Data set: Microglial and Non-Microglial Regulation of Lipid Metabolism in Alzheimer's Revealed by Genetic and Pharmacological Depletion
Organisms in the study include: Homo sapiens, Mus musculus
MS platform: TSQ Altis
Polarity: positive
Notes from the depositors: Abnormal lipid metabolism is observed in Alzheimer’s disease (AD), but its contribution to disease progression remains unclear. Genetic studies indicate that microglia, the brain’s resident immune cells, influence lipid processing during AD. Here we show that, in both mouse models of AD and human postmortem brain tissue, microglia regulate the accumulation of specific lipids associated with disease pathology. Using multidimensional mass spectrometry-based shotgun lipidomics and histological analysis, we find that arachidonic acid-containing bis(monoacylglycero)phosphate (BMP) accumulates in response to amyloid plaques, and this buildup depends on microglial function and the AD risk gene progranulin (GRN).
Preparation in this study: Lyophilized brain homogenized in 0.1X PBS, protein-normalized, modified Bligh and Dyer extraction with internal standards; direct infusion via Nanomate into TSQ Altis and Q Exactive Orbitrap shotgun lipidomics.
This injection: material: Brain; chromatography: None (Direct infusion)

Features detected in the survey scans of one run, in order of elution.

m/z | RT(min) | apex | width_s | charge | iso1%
555.3 | 0.57 | 4.0e5 | 4 | - | -
530.7 | 0.57 | 3.8e5 | 10 | - | -
959.5 | 0.57 | 3.8e5 | 14 | - | -
533.5 | 0.57 | 3.4e5 | 20 | - | -
535.3 | 0.57 | 2.9e5 | 7 | - | -
863.6 | 0.57 | 2.8e5 | 4 | - | -
820.8 | 0.58 | 4.0e5 | 4 | - | -
801.7 | 0.58 | 3.8e5 | 5 | - | -
952.0 | 0.58 | 3.4e5 | 3 | - | -
560.5 | 0.58 | 3.4e5 | 23 | - | -
917.8 | 0.58 | 3.4e5 | 5 | - | -
627.9 | 0.58 | 3.1e5 | 5 | - | -
639.3 | 0.58 | 2.9e5 | 4 | - | -
566.6 | 0.58 | 2.8e5 | 11 | - | -
995.8 | 0.59 | 3.7e5 | 11 | - | -
727.6 | 0.59 | 3.4e5 | 8 | - | -
707.9 | 0.59 | 3.4e5 | 3 | - | -
718.2 | 0.59 | 3.0e5 | 6 | - | -
565.9 | 0.59 | 2.2e5 | 11 | - | -
712.7 | 0.59 | 3.6e5 | 7 | - | -
577.5 | 0.59 | 3.4e5 | 14 | - | -
601.8 | 0.59 | 3.3e5 | 7 | - | -
568.4 | 0.59 | 3.2e5 | 24 | - | -
726.8 | 0.59 | 3.1e5 | 9 | - | -
608.3 | 0.59 | 3.1e5 | 4 | - | -
937.8 | 0.59 | 2.9e5 | 4 | - | -
550.1 | 0.59 | 2.8e5 | 5 | - | -
611.2 | 0.60 | 3.8e5 | 278 | - | -
984.9 | 0.60 | 3.1e5 | 3 | - | -
515.6 | 0.60 | 2.6e5 | 3 | - | -
505.0 | 0.61 | 3.8e5 | 8 | - | -
715.3 | 0.61 | 3.1e5 | 4 | - | -
558.9 | 0.61 | 2.7e5 | 4 | - | -
720.6 | 0.62 | 3.9e5 | 7 | - | -
857.1 | 0.62 | 3.4e5 | 6 | - | -
753.7 | 0.62 | 3.3e5 | 4 | - | -
877.9 | 0.62 | 3.2e5 | 3 | - | -
642.9 | 0.62 | 2.2e5 | 7 | - | -
556.7 | 0.63 | 4.2e5 | 6 | - | -
931.6 | 0.63 | 3.7e5 | 19 | - | -
660.0 | 0.63 | 3.4e5 | 4 | - | -
650.2 | 0.63 | 3.3e5 | 11 | - | -
966.9 | 0.63 | 3.0e5 | 9 | - | -
587.9 | 0.63 | 2.8e5 | 5 | - | -
744.2 | 0.63 | 2.8e5 | 3 | - | -
928.4 | 0.64 | 4.1e5 | 30 | 1 | 83
610.4 | 0.64 | 3.8e5 | 11 | - | -
635.8 | 0.64 | 3.6e5 | 4 | - | -
648.8 | 0.64 | 3.6e5 | 5 | - | -
828.0 | 0.64 | 3.5e5 | 4 | - | -
990.8 | 0.64 | 3.1e5 | 14 | - | -
990.0 | 0.64 | 3.0e5 | 7 | - | -
926.8 | 0.64 | 2.2e5 | 2 | - | -
982.5 | 0.64 | 4.1e5 | 356 | - | -
649.6 | 0.64 | 3.8e5 | 4 | - | -
977.5 | 0.64 | 3.6e5 | 13 | - | -
513.5 | 0.64 | 3.6e5 | 20 | - | -
964.3 | 0.64 | 3.6e5 | 10 | - | -
914.3 | 0.64 | 3.6e5 | 19 | - | -
987.4 | 0.64 | 3.3e5 | 11 | - | -
579.2 | 0.64 | 3.1e5 | 10 | - | -
697.0 | 0.64 | 3.0e5 | 3 | - | -
582.5 | 0.64 | 2.5e5 | 5 | - | -
684.7 | 0.65 | 4.2e5 | 2 | - | -
615.4 | 0.65 | 4.2e5 | 269 | - | -
918.3 | 0.65 | 3.8e5 | 10 | - | -
829.6 | 0.65 | 3.8e5 | 10 | - | -
945.8 | 0.65 | 3.6e5 | 6 | - | -
578.3 | 0.65 | 3.2e5 | 10 | - | -
826.9 | 0.65 | 2.9e5 | 8 | - | -
599.4 | 0.66 | 4.2e5 | 15 | - | -
624.6 | 0.66 | 4.2e5 | 11 | - | -
620.5 | 0.66 | 4.2e5 | 17 | - | -
920.0 | 0.66 | 3.5e5 | 4 | - | -
975.1 | 0.66 | 3.3e5 | 3 | - | -
567.1 | 0.66 | 3.2e5 | 3 | - | -
917.3 | 0.66 | 3.1e5 | 7 | - | -
583.8 | 0.67 | 4.3e5 | 11 | - | -
986.9 | 0.67 | 3.7e5 | 5 | - | -
665.2 | 0.67 | 2.6e5 | 3 | - | -
543.5 | 0.68 | 4.1e5 | 12 | - | -
594.3 | 0.68 | 4.1e5 | 21 | - | -
521.3 | 0.68 | 3.9e5 | 27 | - | -
979.1 | 0.68 | 3.7e5 | 4 | - | -
969.0 | 0.68 | 2.9e5 | 6 | - | -
666.4 | 0.68 | 2.8e5 | 10 | - | -
667.2 | 0.68 | 2.6e5 | 8 | - | -
918.7 | 0.68 | 2.5e5 | 5 | - | -
624.2 | 0.68 | 2.5e5 | 4 | - | -
915.7 | 0.69 | 4.3e5 | 7 | - | -
602.8 | 0.69 | 3.8e5 | 16 | - | -
802.0 | 0.69 | 3.5e5 | 5 | - | -
893.0 | 0.69 | 3.5e5 | 5 | - | -
599.8 | 0.69 | 3.5e5 | 5 | - | -
989.3 | 0.69 | 3.5e5 | 5 | - | -
514.3 | 0.69 | 3.1e5 | 20 | - | -
535.3 | 0.69 | 2.9e5 | 5 | - | -
719.5 | 0.69 | 4.2e5 | 24 | - | -
619.7 | 0.69 | 3.4e5 | 267 | - | -
727.5 | 0.69 | 3.1e5 | 4 | - | -
965.7 | 0.69 | 3.1e5 | 6 | - | -
608.1 | 0.69 | 3.0e5 | 5 | - | -
952.2 | 0.70 | 4.0e5 | 3 | - | -
512.9 | 0.70 | 3.7e5 | 24 | - | -
965.3 | 0.70 | 3.6e5 | 12 | - | -
943.4 | 0.70 | 3.4e5 | 22 | - | -
531.6 | 0.70 | 3.4e5 | 5 | - | -
984.1 | 0.70 | 3.0e5 | 3 | - | -
706.9 | 0.70 | 2.9e5 | 5 | - | -
684.6 | 0.71 | 4.1e5 | 280 | - | -
721.2 | 0.71 | 3.8e5 | 3 | - | -
966.5 | 0.71 | 3.7e5 | 7 | 1 | 77
542.3 | 0.71 | 3.2e5 | 11 | - | -
648.8 | 0.72 | 4.0e5 | 3 | - | -
506.2 | 0.72 | 3.2e5 | 36 | - | -
607.2 | 0.73 | 4.2e5 | 296 | - | -
568.0 | 0.73 | 3.2e5 | 11 | - | -
997.0 | 0.73 | 2.8e5 | 4 | - | -
883.8 | 0.73 | 2.7e5 | 4 | - | -
664.0 | 0.73 | 2.5e5 | 4 | - | -
957.7 | 0.74 | 4.0e5 | 5 | - | -
606.4 | 0.74 | 3.7e5 | 15 | - | -
980.0 | 0.74 | 3.5e5 | 5 | - | -
667.6 | 0.74 | 3.1e5 | 6 | - | -
942.6 | 0.75 | 4.1e5 | 14 | - | -
920.9 | 0.75 | 3.7e5 | 9 | - | -
527.0 | 0.75 | 3.3e5 | 5 | - | -
925.0 | 0.75 | 3.1e5 | 11 | - | -
915.8 | 0.78 | 4.3e5 | 3 | - | -
560.9 | 0.78 | 4.3e5 | 7 | - | -
934.4 | 0.78 | 4.3e5 | 22 | - | -
918.6 | 0.78 | 4.2e5 | 277 | - | -
523.2 | 0.78 | 4.1e5 | 15 | - | -
543.1 | 0.78 | 4.1e5 | 5 | - | -
708.6 | 0.78 | 4.0e5 | 9 | - | -
952.0 | 0.78 | 4.0e5 | 6 | - | -
964.0 | 0.78 | 3.9e5 | 16 | - | -
732.9 | 0.78 | 3.7e5 | 9 | - | -
719.0 | 0.78 | 3.6e5 | 3 | - | -
565.8 | 0.78 | 3.6e5 | 7 | - | -
926.2 | 0.78 | 3.5e5 | 4 | - | -
610.6 | 0.78 | 3.4e5 | 9 | - | -
697.1 | 0.78 | 3.0e5 | 6 | - | -
608.1 | 0.79 | 4.2e5 | 2 | - | -
598.3 | 0.79 | 4.1e5 | 12 | - | -
713.5 | 0.79 | 4.1e5 | 264 | - | -
658.0 | 0.79 | 4.0e5 | 3 | - | -
800.1 | 0.79 | 4.0e5 | 5 | - | -
985.4 | 0.79 | 4.0e5 | 11 | 1 | 98
624.1 | 0.79 | 3.8e5 | 4 | - | -
938.0 | 0.79 | 3.8e5 | 3 | - | -
743.8 | 0.79 | 3.7e5 | 6 | - | -
672.8 | 0.79 | 3.1e5 | 4 | - | -
582.1 | 0.79 | 2.3e5 | 4 | - | -
950.4 | 0.79 | 4.0e5 | 42 | - | -
978.9 | 0.79 | 3.8e5 | 7 | - | -
973.1 | 0.80 | 4.3e5 | 5 | - | -
826.1 | 0.80 | 4.2e5 | 10 | 1 | 84
622.7 | 0.80 | 4.0e5 | 15 | - | -
733.9 | 0.80 | 4.0e5 | 12 | - | -
697.9 | 0.80 | 3.9e5 | 6 | - | -
665.6 | 0.80 | 3.8e5 | 9 | - | -
955.1 | 0.80 | 3.7e5 | 9 | - | -
996.7 | 0.80 | 3.6e5 | 8 | - | -
803.8 | 0.80 | 3.5e5 | 3 | - | -
886.1 | 0.80 | 3.5e5 | 6 | - | -
652.7 | 0.80 | 3.3e5 | 14 | - | -
594.2 | 0.80 | 3.2e5 | 8 | - | -
528.3 | 0.81 | 4.3e5 | 8 | - | -
504.3 | 0.81 | 4.2e5 | 14 | - | -
634.2 | 0.81 | 4.1e5 | 9 | - | -
601.1 | 0.81 | 4.1e5 | 4 | - | -
690.2 | 0.81 | 3.9e5 | 14 | - | -
636.5 | 0.81 | 3.9e5 | 18 | - | -
534.4 | 0.81 | 3.8e5 | 14 | - | -
645.2 | 0.81 | 3.8e5 | 5 | - | -
592.2 | 0.81 | 3.8e5 | 4 | - | -
730.7 | 0.81 | 3.6e5 | 6 | - | -
560.0 | 0.81 | 3.4e5 | 5 | - | -
578.1 | 0.81 | 3.4e5 | 13 | - | -
579.7 | 0.81 | 3.2e5 | 16 | - | -
951.1 | 0.81 | 3.0e5 | 4 | - | -
566.5 | 0.81 | 2.9e5 | 14 | - | -
755.8 | 0.82 | 4.3e5 | 8 | - | -
646.0 | 0.82 | 4.2e5 | 4 | - | -
685.9 | 0.82 | 4.1e5 | 18 | - | -
666.4 | 0.82 | 4.0e5 | 13 | - | -
602.2 | 0.82 | 3.6e5 | 13 | - | -
666.9 | 0.82 | 3.2e5 | 9 | - | -
518.5 | 0.82 | 3.2e5 | 5 | - | -
609.0 | 0.82 | 3.1e5 | 5 | - | -
664.4 | 0.83 | 4.2e5 | 266 | - | -
512.9 | 0.83 | 4.2e5 | 17 | - | -
691.0 | 0.83 | 4.0e5 | 10 | - | -
579.1 | 0.83 | 3.0e5 | 9 | - | -
852.2 | 0.84 | 4.2e5 | 4 | - | -
531.9 | 0.85 | 3.1e5 | 6 | - | -
580.7 | 0.85 | 2.7e5 | 4 | - | -
942.3 | 0.86 | 3.6e5 | 255 | - | -
850.9 | 0.87 | 3.8e5 | 3 | - | -
